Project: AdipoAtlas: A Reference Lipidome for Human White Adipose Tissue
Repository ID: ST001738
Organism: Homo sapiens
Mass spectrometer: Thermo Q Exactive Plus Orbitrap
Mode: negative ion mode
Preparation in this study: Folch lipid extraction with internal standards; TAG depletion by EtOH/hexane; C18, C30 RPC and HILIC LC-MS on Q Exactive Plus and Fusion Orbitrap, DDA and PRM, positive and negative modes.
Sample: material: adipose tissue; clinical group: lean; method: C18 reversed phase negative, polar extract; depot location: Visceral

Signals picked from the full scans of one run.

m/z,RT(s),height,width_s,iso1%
526.855,856,3.6e4,57,-
458.868,856,3.5e4,78,-
708.826,858,4.2e4,75,-
526.467,862,5.3e4,9,-
390.892,862,1.3e5,149,20
656.885,862,1.2e5,87,-
216.937,862,6.3e4,8,-
780.826,862,4.2e4,25,-
615.336,862,4.0e4,12,-
543.438,863,8.1e5,11,-
158.975,863,7.8e5,44,-
452.923,863,6.4e5,161,-
582.881,863,3.5e5,109,-
588.898,863,2.7e5,106,-
552.444,863,1.5e5,11,44
518.425,863,1.4e5,10,-
640.425,863,1.3e5,10,44
718.855,863,1.3e5,80,-
644.851,863,1.2e5,100,-
526.426,863,7.2e4,9,-
625.364,863,5.3e4,10,-
666.842,863,4.8e4,87,-
734.829,863,4.1e4,10,-
854.830,863,3.9e4,56,-
521.913,863,4.7e4,96,42
234.912,864,4.9e4,126,-
246.936,864,3.7e4,81,-
468.896,865,9.7e4,112,-
712.838,865,6.9e4,98,-
544.441,865,2.5e5,11,-
650.868,865,2.2e5,94,-
594.435,865,1.3e5,9,39
536.884,865,8.6e4,105,-
526.866,865,6.8e4,107,-
481.445,865,5.9e4,8,-
596.411,865,5.7e4,11,-
551.447,865,4.9e4,11,-
580.866,865,3.7e4,37,-
570.474,865,3.5e4,9,-
776.814,865,3.5e4,65,-
498.916,866,8.2e4,142,-
786.843,866,7.4e4,34,-
724.872,866,5.9e4,73,-
216.937,866,5.2e4,4,-
672.859,866,4.0e4,36,-
656.825,867,4.3e4,67,-
480.441,867,1.9e5,9,-
452.862,867,7.9e4,109,-
322.904,868,1.8e5,160,-
458.879,868,8.8e4,144,-
566.903,868,7.8e4,98,-
512.878,868,6.5e4,75,-
634.890,868,5.6e4,66,-
216.937,868,5.5e4,4,-
848.544,868,5.5e4,16,54
545.444,868,5.0e4,10,-
628.873,868,4.4e4,98,-
792.860,868,3.7e4,34,-
176.952,868,3.5e4,6,-
216.937,872,5.9e4,8,-
1207.766,872,4.7e4,9,-
1208.769,875,4.0e4,11,-
552.463,875,7.0e4,9,34
505.372,876,8.6e4,9,27
299.919,877,4.0e4,90,-
787.522,878,2.7e5,15,42
855.509,878,1.5e5,13,44
923.496,878,7.9e4,13,41
693.471,878,5.3e4,19,49
991.484,878,4.8e4,12,49
659.510,878,4.7e4,10,-
160.976,878,1.2e5,660,-
819.518,878,7.9e4,11,57
136.872,879,4.1e4,27,-
158.978,882,7.1e5,45,-
721.541,882,1.4e5,15,-
216.937,883,4.8e4,6,-
722.497,888,6.0e4,17,-
1151.705,888,4.5e4,7,55
379.322,889,7.1e4,9,-
216.937,889,4.8e4,3,-
745.503,891,6.6e4,19,-
813.537,892,2.3e5,15,50
653.515,893,2.3e5,9,49
949.512,893,6.5e4,17,54
685.526,893,3.6e4,13,44
881.525,894,1.3e5,15,51
263.877,894,5.8e4,137,-
1017.499,894,4.4e4,15,46
746.507,894,3.9e4,9,-
216.937,895,3.9e4,6,-
134.865,895,1.1e6,3,-
795.518,895,5.0e4,13,41
528.484,896,3.9e4,4,-
528.484,898,7.5e4,3,-
642.440,899,1.6e5,12,39
483.460,899,7.1e4,11,-
528.491,899,3.5e4,9,-
520.431,900,1.0e6,12,-
555.463,900,1.2e5,11,28
597.454,900,7.5e4,11,-
617.351,900,3.8e4,10,-
553.463,901,8.4e4,11,-
522.438,901,5.7e4,13,-
627.380,901,3.5e4,14,-
100.905,903,1.9e5,530,-
530.469,903,1.0e6,10,12
554.459,903,3.0e5,12,-
482.457,903,2.0e5,11,-
596.450,903,2.0e5,12,-
748.513,903,1.2e5,17,43
875.563,903,6.7e4,14,-
132.118,903,3.5e4,11,-
316.948,904,1.2e6,9,-
545.453,904,8.9e5,12,30
521.435,904,3.3e5,12,-
637.520,904,1.1e5,10,-
798.529,904,7.1e4,12,44
821.533,904,3.5e4,7,-
598.427,905,6.0e4,13,-
874.560,906,1.3e5,13,-
638.523,906,5.9e4,9,-
265.875,906,3.7e4,22,-
771.518,907,2.9e5,13,-
572.489,907,7.9e4,13,-
858.521,907,7.8e4,9,-
216.937,907,4.6e4,7,-
116.928,908,1.5e5,67,-
134.865,908,1.1e6,3,-
857.518,909,1.4e5,10,-
839.505,909,3.9e4,11,-
773.524,909,3.8e4,9,-
176.923,910,3.9e4,32,-
772.521,912,1.2e5,11,-
435.348,912,1.0e5,8,31
577.332,912,6.9e4,9,30
540.463,912,3.5e4,9,-
883.534,912,2.2e5,9,56
505.370,912,5.3e4,10,-
160.976,913,1.1e5,38,-
100.904,914,1.6e5,66,-
419.353,915,4.7e5,9,-
146.966,915,8.8e4,27,-
420.356,916,1.3e5,10,-
216.937,916,5.1e4,18,-
774.529,917,3.8e5,16,41
842.516,917,7.4e4,16,50
673.114,917,4.5e4,7,-
910.504,917,3.4e4,15,51
721.550,917,6.2e4,16,48
404.882,917,3.8e4,35,-
859.534,922,7.0e4,10,-
598.505,925,4.6e4,9,-
860.537,925,3.6e4,10,34
707.487,926,5.3e4,24,49
936.519,926,4.3e4,42,-
919.551,926,4.3e4,13,-
850.560,928,3.8e5,21,-
735.556,928,9.8e4,13,19
762.508,928,4.0e4,22,-
986.535,928,3.4e4,18,55
918.547,929,6.7e4,20,-
733.550,930,1.0e6,13,40
851.563,930,2.2e5,21,26
160.976,930,1.1e5,8,-
801.535,930,1.0e5,10,-
765.576,930,3.9e4,13,-
870.526,930,3.7e4,14,-
937.512,930,3.5e4,15,85
802.540,932,5.2e4,10,-
869.522,932,7.2e4,13,-
1173.760,936,1.8e5,9,79
134.865,937,9.3e5,3,-
538.484,939,9.9e4,10,-
160.976,939,9.4e4,4,-
134.865,940,8.5e5,5,-
892.532,941,1.4e5,13,55
160.976,941,1.0e5,4,-
539.487,941,3.7e4,8,-
824.544,942,8.5e5,12,49
960.519,942,6.9e4,12,53
135.010,942,4.7e4,78,-
759.565,942,3.5e4,18,39
736.513,942,3.5e4,12,54
826.561,943,6.9e5,19,49
780.518,943,4.9e4,11,50
1028.506,943,4.1e4,13,43
745.502,943,4.0e4,10,42
134.866,943,3.4e5,4,-
894.548,943,1.3e5,16,49
962.535,943,6.3e4,10,58
167.836,945,4.0e4,36,-
763.560,946,8.5e4,17,-
1175.776,947,1.9e5,10,84
762.528,947,5.2e4,19,-
178.978,948,3.9e5,63,-
105.017,948,1.4e5,14,-
221.024,948,8.5e4,47,-
610.273,948,4.1e4,10,-
206.972,948,5.0e5,63,-
333.898,949,7.6e4,22,-
110.934,949,1.2e5,354,-
256.955,949,9.9e4,61,-
402.885,949,6.8e4,24,-
764.564,949,3.7e4,15,-
138.860,950,1.5e5,467,-
205.014,950,1.9e5,12,-
115.021,950,7.9e4,13,-
190.928,950,5.9e4,30,-
363.941,950,5.7e4,15,-
296.951,950,5.4e4,16,-
108.978,950,3.6e4,8,-
817.535,950,3.4e4,12,-
204.017,951,1.5e5,11,-
102.902,951,1.1e5,291,-
563.392,951,3.7e4,10,-
159.975,951,1.3e5,30,-
160.935,951,1.3e5,16,-
547.381,951,3.7e4,10,41
180.973,952,6.6e5,66,-
419.353,952,4.1e4,10,-
190.890,952,3.6e4,10,-
335.896,952,3.4e4,35,-
158.975,952,1.1e6,9,-
136.863,952,8.7e5,534,-
115.920,952,8.2e5,27,-
101.934,952,8.7e4,24,-
104.021,952,7.1e4,13,-
133.012,952,7.1e4,13,-
156.981,952,5.9e4,26,-
365.342,952,4.8e4,7,-
203.021,952,3.8e4,12,-
812.544,953,5.8e4,11,-
801.548,953,3.2e5,14,23
591.348,953,1.0e5,11,42
116.921,953,1.0e5,26,-
868.532,953,1.0e5,19,49
790.515,953,5.6e4,10,43
738.508,953,3.9e4,10,-
158.978,954,1.1e6,72,-
519.386,954,1.1e6,10,36
362.941,954,4.0e5,222,-
294.953,954,3.5e5,224,13
518.389,954,2.9e5,10,-
165.979,954,1.3e5,24,-
509.357,954,7.3e4,10,47
625.448,954,6.9e4,8,-
736.492,954,4.8e4,12,-
563.353,954,4.3e4,11,-
816.531,954,3.9e4,11,-
575.263,954,3.9e4,11,-
136.862,954,2.4e5,519,-
180.862,955,3.8e4,19,-
800.544,955,6.8e5,15,-
586.505,955,2.3e5,8,40
293.176,955,1.3e5,23,16
243.947,955,8.0e4,223,-
572.264,955,3.6e4,11,-
100.933,956,5.7e5,30,-
134.866,956,5.6e5,6,-
204.124,956,7.2e4,21,-
1068.668,956,7.0e4,8,-
557.305,956,5.6e4,11,-
662.476,956,4.6e4,10,-
117.919,956,3.5e4,21,-
558.300,956,3.5e4,12,-
756.518,957,1.0e5,9,47
576.476,957,5.1e4,8,44
798.504,957,3.6e4,11,-
544.450,958,4.3e5,11,34
808.533,958,3.9e5,11,-
876.521,958,1.5e5,11,-
944.508,958,9.8e4,10,-
137.024,958,7.9e4,48,-
547.450,958,5.5e4,10,-
1069.671,958,5.1e4,5,-
1012.495,958,4.3e4,10,-
620.301,958,3.6e4,13,-
870.504,958,3.6e4,9,43
100.905,958,2.3e5,66,-
810.541,959,3.5e4,11,-
809.537,963,1.7e5,12,-
546.447,963,1.3e5,11,-
572.472,963,6.6e4,11,18
622.466,963,4.2e4,7,40
316.948,963,1.1e6,4,-
136.872,963,9.2e4,14,-
170.833,963,3.8e4,18,-
108.935,964,2.2e5,359,-
134.875,964,7.8e4,17,-
190.890,964,3.6e4,4,-
139.007,964,4.1e5,19,-
571.469,964,2.0e5,13,-
157.012,964,1.6e5,35,-
663.536,964,9.0e4,5,41
528.463,964,5.0e4,4,35
209.095,964,4.2e4,13,-
309.174,964,3.5e4,4,-
226.966,965,9.2e5,22,4
788.544,965,3.3e5,9,48
739.540,965,2.5e5,15,-
159.979,965,2.1e5,11,13
788.523,965,2.0e5,12,50
265.148,965,7.6e4,7,-
144.904,965,6.2e4,7,-
856.531,965,6.1e4,7,39
146.901,965,5.8e4,6,-
777.526,965,5.6e4,17,-
523.328,965,5.2e4,8,33
445.368,965,4.7e4,7,34
188.894,965,4.5e4,6,-
836.544,965,3.5e4,12,60
227.967,965,1.1e5,24,20
853.580,965,5.5e4,7,-
784.550,965,5.3e4,7,65
814.560,965,4.3e4,11,-
190.890,965,4.0e4,2,-
137.028,965,3.4e4,12,-
178.949,966,9.2e4,797,-
154.933,966,7.9e4,11,-
198.922,966,7.2e4,9,-
156.929,966,4.5e4,12,-
146.961,966,1.7e5,10,-
130.983,966,9.8e4,32,-
572.462,967,7.5e4,10,-
146.938,967,6.0e4,14,-
124.991,967,3.6e4,12,-
387.114,967,3.5e4,11,-
570.465,967,2.3e5,11,-
597.484,967,1.1e5,10,-
814.539,967,7.0e4,13,-
152.925,967,6.6e4,244,-
841.519,967,5.9e4,12,-
840.531,967,4.0e4,11,-
747.520,968,3.7e5,11,51
721.502,968,3.4e5,11,43
128.035,968,8.2e4,16,-
110.943,968,5.2e4,13,-
975.606,968,4.9e4,9,47
200.919,968,4.0e4,9,-
451.291,968,1.4e5,17,-
802.538,968,6.0e4,12,79
172.023,968,3.9e4,12,-
597.304,968,3.8e4,12,-
254.990,969,3.5e4,17,-
116.003,969,3.5e4,8,-
117.000,971,1.2e5,9,-
974.603,971,7.2e4,12,-
707.486,971,5.4e4,11,-
583.504,971,5.2e4,8,-
548.325,971,4.3e4,13,-
598.488,971,4.1e4,10,26
134.865,972,9.3e5,16,-
108.935,972,2.3e5,11,-
100.905,972,2.1e5,19,-
249.978,972,1.1e5,29,-
737.537,973,3.6e5,16,45
687.541,973,3.1e5,13,40
531.349,973,2.7e5,10,33
514.275,973,9.1e4,13,37
860.608,973,7.0e4,7,63
809.553,973,6.1e4,17,-
534.487,973,5.4e4,8,-
623.388,973,5.2e4,10,54
720.497,973,4.0e4,7,-
100.738,973,3.6e4,6,-
147.066,973,3.6e4,18,-
186.894,973,3.4e4,13,-
850.560,973,1.1e6,12,52
906.615,973,8.0e5,9,53
760.557,973,3.1e5,11,45
752.523,973,2.5e5,7,44
1450.131,973,1.6e5,11,105
547.322,973,1.3e5,14,-
782.534,973,1.2e5,10,50
776.523,973,1.2e5,16,-
806.534,973,1.1e5,8,54
419.353,973,1.1e5,8,26
876.575,973,9.5e4,18,66
799.527,973,7.5e4,16,33
918.547,973,7.5e4,19,74
584.489,973,7.4e4,8,34
786.528,973,7.1e4,6,44
530.353,973,7.0e4,8,-
751.561,973,6.6e4,8,47
764.555,973,6.2e4,16,-
648.482,973,5.8e4,8,30
723.508,973,5.4e4,10,-
778.540,973,5.2e4,4,70
557.279,973,4.4e4,8,31
545.346,973,4.3e4,7,33
831.527,973,4.3e4,16,37
746.542,973,3.5e4,13,-
750.507,974,1.6e5,9,49
789.557,974,9.1e4,9,-
235.926,974,6.5e4,19,-
519.366,974,4.6e4,11,33
146.923,974,3.5e4,16,-
812.544,974,4.2e4,7,62
799.548,974,3.7e4,10,-
